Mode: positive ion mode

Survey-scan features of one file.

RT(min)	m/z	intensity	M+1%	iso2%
16.18	319.283	3.2e2	31	-
16.18	338.323	8.0e1	-	-
16.18	290.195	1.0e2	-	-
16.19	592.531	9.3e1	-	-
16.23	608.561	9.7e1	56	-
16.23	592.535	9.3e1	-	-
16.24	604.533	8.7e1	-	-
16.24	634.580	8.5e1	-	-
16.24	552.502	7.9e1	-	-
16.25	633.100	7.7e2	64	43
16.25	606.551	1.0e2	-	-
16.25	632.554	7.7e1	-	-
16.31	632.565	8.2e1	-	-
16.34	144.982	8.3e1	-	-
16.34	648.584	7.7e1	-	-
16.36	606.543	9.7e1	-	-
16.39	606.551	9.7e1	-	-
16.39	594.551	9.4e1	-	-
16.39	622.580	8.5e1	-	-
16.40	580.536	8.7e1	-	-
16.40	620.574	8.1e1	-	-
16.42	610.145	1.2e2	-	-
16.46	610.136	1.3e2	-	-
16.50	622.573	8.7e1	44	-
16.53	324.309	2.0e2	26	-
16.56	620.558	8.2e1	-	-
16.57	101.075	1.6e2	-	-
16.62	578.518	8.0e1	-	-
16.65	391.261	5.7e2	-	-
16.65	803.478	2.5e2	-	-
16.66	413.237	1.3e3	31	-
16.66	149.024	1.6e2	-	-
16.68	393.275	3.4e2	-	-
16.68	580.532	8.0e1	-	-
16.75	634.571	7.8e1	-	-
16.78	622.567	8.0e1	-	-
16.79	608.567	7.8e1	-	-
16.80	536.127	1.1e2	48	31
16.85	594.545	9.0e1	-	-
16.90	622.578	9.1e1	-	-
16.90	592.540	9.6e1	-	-
16.93	620.562	9.2e1	-	-
16.93	634.564	8.6e1	60	-
16.93	618.547	7.9e1	-	-
16.94	604.534	8.4e1	-	-
16.95	566.525	8.4e1	-	-
16.99	266.164	2.8e2	-	-
16.99	341.517	1.1e2	-	-
16.99	284.171	1.0e2	-	-
17.00	675.621	4.7e3	49	13
17.00	338.859	1.9e3	-	-
17.00	340.361	1.3e3	-	-
17.00	339.115	1.1e3	-	-
17.00	340.011	9.9e2	21	-
17.00	338.757	8.8e2	-	-
17.00	321.297	8.0e2	31	-
17.00	339.863	7.3e2	-	-
17.00	340.763	6.7e2	-	-
17.00	406.302	5.6e2	-	-
17.00	339.635	5.6e2	-	-
17.00	340.151	3.6e2	-	-
17.00	341.282	3.4e2	-	-
17.00	340.909	3.0e2	-	-
17.00	338.990	2.6e2	-	-
17.00	228.190	2.5e2	19	-
17.00	322.305	2.5e2	-	-
17.00	339.777	2.4e2	-	-
17.00	339.495	2.1e2	-	-
17.00	697.597	1.9e2	-	-
17.00	360.303	1.8e2	-	-
17.00	341.655	1.1e2	-	-
17.00	303.291	1.0e2	-	-
17.00	698.609	1.0e2	-	-
17.01	649.608	9.4e1	-	-
17.01	341.008	8.8e1	-	-
17.01	250.167	5.3e2	18	-
17.01	312.311	4.3e2	-	-
17.06	618.550	8.9e1	-	-
17.06	592.530	1.0e2	-	-
17.06	566.516	9.8e1	-	-
17.06	568.536	8.0e1	-	-
17.07	604.527	8.9e1	-	-
17.07	552.502	8.2e1	-	-
17.07	568.527	8.1e1	-	-
17.07	590.519	7.8e1	-	-
17.09	419.290	1.9e2	-	-
17.09	592.538	1.1e2	-	-
17.09	610.572	9.5e1	-	-
17.09	442.277	8.0e1	-	-
17.10	764.473	4.0e2	51	14
17.10	708.455	2.0e2	-	-
17.10	663.405	2.0e2	48	-
17.10	694.441	8.6e1	63	-
17.11	750.462	9.1e2	48	15
17.11	685.382	4.7e2	45	-
17.11	763.458	1.9e2	-	-
17.11	742.447	1.3e2	59	-
17.11	632.558	9.9e1	-	-
17.11	747.462	8.0e1	42	-
17.12	742.440	1.2e2	61	18
17.12	580.535	1.1e2	-	-
17.12	652.612	7.9e1	-	-
17.12	630.544	7.8e1	-	-
17.13	618.544	1.1e2	-	-
17.13	566.524	9.8e1	-	-
17.14	552.512	9.3e1	-	-
17.14	660.578	8.8e1	-	-
17.15	564.503	9.8e1	-	-
17.15	619.537	7.8e1	-	-
17.17	441.271	2.8e2	-	-
17.17	634.573	1.2e2	-	-
17.17	664.600	1.0e2	-	-
17.17	607.545	7.7e1	-	-
17.18	592.529	1.1e2	61	-
17.18	624.587	9.2e1	-	-
17.19	636.587	1.1e2	57	-
17.19	638.596	9.8e1	-	-
17.19	576.509	8.0e1	-	-
17.20	421.302	9.2e1	-	-
17.21	596.562	9.7e1	-	-
17.21	578.518	9.6e1	-	-
17.21	635.566	7.9e1	-	-
17.22	226.946	1.2e2	-	-
17.22	595.549	7.9e1	-	-
17.23	576.498	8.4e1	-	-
17.25	580.528	1.1e2	-	-
17.25	674.598	7.7e1	-	-
17.27	678.622	8.0e1	-	-
17.28	421.307	8.7e1	-	-
17.29	608.558	1.3e2	-	-
17.29	633.552	7.7e1	-	-
17.30	620.559	1.2e2	-	-
17.30	592.536	1.1e2	-	-
17.30	590.514	8.8e1	-	-
17.31	621.387	4.0e2	36	12
17.31	662.600	1.2e2	-	-
17.33	616.521	8.3e1	-	-
17.34	622.572	1.1e2	-	-
17.34	554.521	7.6e1	-	-
17.35	646.572	1.1e2	-	-
17.35	652.617	8.9e1	-	-
17.36	552.507	1.0e2	-	-
17.36	566.520	9.6e1	-	-
17.39	568.541	7.7e1	50	-
17.40	564.509	9.0e1	-	-
17.40	630.535	8.8e1	-	-
17.40	538.491	7.7e1	-	-
17.41	622.582	1.0e2	-	-
17.42	676.606	8.8e1	-	-
17.43	821.470	1.9e2	53	-
17.43	594.546	1.2e2	-	-
17.43	660.591	8.5e1	-	-
17.43	674.591	8.1e1	-	-
17.47	634.575	1.3e2	-	-
17.47	678.616	9.1e1	-	-
17.47	590.523	8.9e1	-	-
17.47	652.609	8.7e1	-	-
17.47	602.517	8.4e1	-	-
17.48	580.527	1.0e2	-	-
17.48	638.581	8.2e1	-	-
17.48	616.527	8.0e1	-	-
17.50	592.531	1.1e2	-	-
17.50	596.558	9.1e1	-	-
17.50	609.556	8.0e1	-	-
17.50	648.581	1.0e2	-	-
17.50	562.492	8.2e1	-	-
17.50	621.562	7.6e1	-	-
17.51	650.601	1.1e2	53	-
17.51	624.592	1.1e2	-	-
17.51	646.572	8.7e1	-	-
17.52	618.545	1.1e2	-	-
17.53	590.516	9.5e1	-	-
17.53	564.499	8.4e1	-	-
17.54	622.570	1.1e2	-	-
17.54	632.561	1.1e2	-	-
17.54	568.532	7.8e1	-	-
17.54	680.603	7.7e1	-	-
17.55	660.581	8.6e1	-	-
17.55	550.492	8.0e1	-	-
17.56	636.585	1.1e2	49	-
17.57	648.585	9.8e1	-	-
17.57	580.526	8.7e1	-	-
17.57	610.576	8.2e1	-	-
17.59	592.529	8.8e1	-	-
17.61	146.981	1.7e2	-	-
17.61	103.961	1.1e2	-	-
17.61	664.599	8.4e1	-	-
17.62	144.983	2.7e2	-	-
17.62	608.558	1.0e2	-	-
17.67	226.945	3.4e2	-	-
17.67	702.807	1.7e2	-	-
17.67	838.767	1.4e2	-	-
17.68	634.829	1.7e2	-	-
17.68	974.730	1.1e2	-	-
17.69	770.786	1.9e2	-	-
17.69	1042.710	7.7e1	-	-
17.70	362.908	1.5e2	-	-
17.70	906.750	1.2e2	-	-
17.70	676.604	8.1e1	-	-
17.70	469.890	7.9e1	-	-
17.71	430.889	2.8e2	-	-
17.72	566.848	1.6e2	-	-
17.72	580.532	8.2e1	-	-
17.72	610.574	8.1e1	-	-
17.73	498.866	1.5e2	-	-
17.73	594.545	9.6e1	-	-
17.73	618.548	8.0e1	-	-
17.74	648.587	9.1e1	-	-
17.74	650.598	9.0e1	-	-
17.74	647.561	7.7e1	-	-
17.75	606.545	9.8e1	-	-
17.75	566.519	8.2e1	-	-
17.75	552.502	7.7e1	-	-
17.76	578.520	8.6e1	-	-
17.76	582.552	8.0e1	-	-
17.76	678.624	7.8e1	-	-
17.77	646.563	9.4e1	-	-
17.77	592.539	9.3e1	-	-
17.77	662.586	9.2e1	-	-
17.77	734.727	7.6e1	-	-
17.77	604.526	9.5e1	-	-
17.78	664.609	8.6e1	-	-
17.79	624.578	9.3e1	-	-
17.81	490.783	5.7e2	-	-
17.82	149.954	2.4e2	-	-
17.82	102.037	1.0e2	-	-
17.82	306.878	7.8e1	-	-
17.83	182.964	2.5e2	-	-
17.83	115.969	1.4e2	-	-
17.83	151.954	1.1e2	-	-
17.83	243.877	2.1e2	-	-
17.83	223.982	1.2e2	-	-
17.83	270.878	8.7e1	-	-
17.83	421.771	8.7e1	-	-
17.84	274.851	9.5e1	-	-
17.85	158.962	3.7e2	-	-
17.86	282.900	1.1e2	-	-
17.87	341.789	7.7e1	-	-
17.88	241.875	5.0e2	-	-
17.88	242.878	1.5e2	-	-
17.88	213.885	1.2e2	-	-
17.88	254.903	9.9e1	-	-
17.88	258.876	1.9e2	-	-
17.93	158.960	4.5e2	-	-
17.94	128.954	1.9e2	-	-
17.94	154.989	1.6e2	-	-
17.94	111.983	1.1e2	-	-
17.95	110.021	1.9e2	-	-
17.97	182.981	1.9e2	-	-
17.98	130.969	2.9e2	8	-
17.99	234.942	8.4e1	-	-
18.00	111.980	9.7e1	-	-
18.07	111.976	9.5e1	-	-
18.08	113.964	5.9e2	-	-
18.09	142.963	7.7e1	-	-
18.11	193.920	7.7e1	-	-
18.16	258.878	1.2e2	-	-
18.17	141.957	6.2e2	-	-
18.20	246.856	1.2e2	-	-
18.35	130.969	1.0e2	-	-
